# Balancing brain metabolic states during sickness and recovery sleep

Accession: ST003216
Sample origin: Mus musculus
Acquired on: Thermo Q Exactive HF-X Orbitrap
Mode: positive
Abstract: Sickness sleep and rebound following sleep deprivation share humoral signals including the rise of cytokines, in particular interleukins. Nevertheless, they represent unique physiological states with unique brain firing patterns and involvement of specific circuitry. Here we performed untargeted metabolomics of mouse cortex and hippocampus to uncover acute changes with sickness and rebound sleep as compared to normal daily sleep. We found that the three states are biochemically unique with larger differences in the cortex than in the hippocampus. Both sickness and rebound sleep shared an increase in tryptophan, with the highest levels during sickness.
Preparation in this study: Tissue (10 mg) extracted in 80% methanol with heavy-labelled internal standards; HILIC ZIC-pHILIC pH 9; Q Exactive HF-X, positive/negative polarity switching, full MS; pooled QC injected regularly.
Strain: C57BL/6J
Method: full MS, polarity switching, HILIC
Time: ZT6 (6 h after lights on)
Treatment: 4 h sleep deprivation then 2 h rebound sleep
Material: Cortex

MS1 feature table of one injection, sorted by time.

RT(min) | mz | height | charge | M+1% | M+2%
14.06 | 176.967 | 9.6e5 | - | - | -
14.06 | 176.952 | 8.7e5 | - | - | -
14.06 | 352.922 | 4.6e5 | - | - | -
14.06 | 212.090 | 4.1e5 | - | - | -
14.06 | 352.881 | 3.1e5 | - | - | -
14.10 | 194.084 | 4.2e6 | - | - | -
14.12 | 135.101 | 2.8e6 | - | - | -
14.16 | 176.966 | 8.1e5 | - | - | -
14.19 | 352.881 | 3.1e5 | - | - | -
14.19 | 902.808 | 2.7e5 | - | - | -
14.19 | 164.067 | 2.5e5 | - | - | -
14.21 | 132.102 | 2.3e6 | - | - | -
14.21 | 352.948 | 4.0e5 | - | - | -
14.23 | 176.989 | 6.3e5 | - | - | -
14.25 | 135.101 | 2.5e6 | - | - | -
14.25 | 176.967 | 7.8e5 | - | - | -
14.25 | 212.089 | 4.3e5 | - | - | -
14.25 | 193.993 | 3.5e5 | - | - | -
14.27 | 176.990 | 8.5e5 | - | - | -
14.29 | 176.953 | 5.4e5 | - | - | -
14.29 | 95.997 | 2.7e5 | - | - | -
14.31 | 114.066 | 3.5e6 | - | - | -
14.32 | 176.952 | 7.9e5 | - | - | -
14.34 | 194.084 | 4.0e6 | - | - | -
14.34 | 124.097 | 2.2e6 | - | - | -
14.38 | 135.101 | 2.9e6 | - | - | -
14.40 | 98.984 | 1.5e6 | - | - | -
14.44 | 212.071 | 3.8e5 | - | - | -
14.44 | 212.121 | 2.6e5 | - | - | -
14.46 | 552.844 | 2.0e6 | - | - | -
14.46 | 176.952 | 8.1e5 | - | - | -
14.46 | 352.880 | 3.2e5 | - | - | -
14.46 | 193.993 | 3.2e5 | - | - | -
14.47 | 536.884 | 6.6e5 | - | - | -
14.47 | 352.922 | 4.9e5 | - | - | -
14.49 | 114.066 | 3.5e6 | - | - | -
14.49 | 98.984 | 1.4e6 | - | - | -
14.49 | 212.119 | 3.8e5 | - | - | -
14.53 | 176.991 | 8.4e5 | - | - | -
14.55 | 104.071 | 5.6e6 | - | - | -
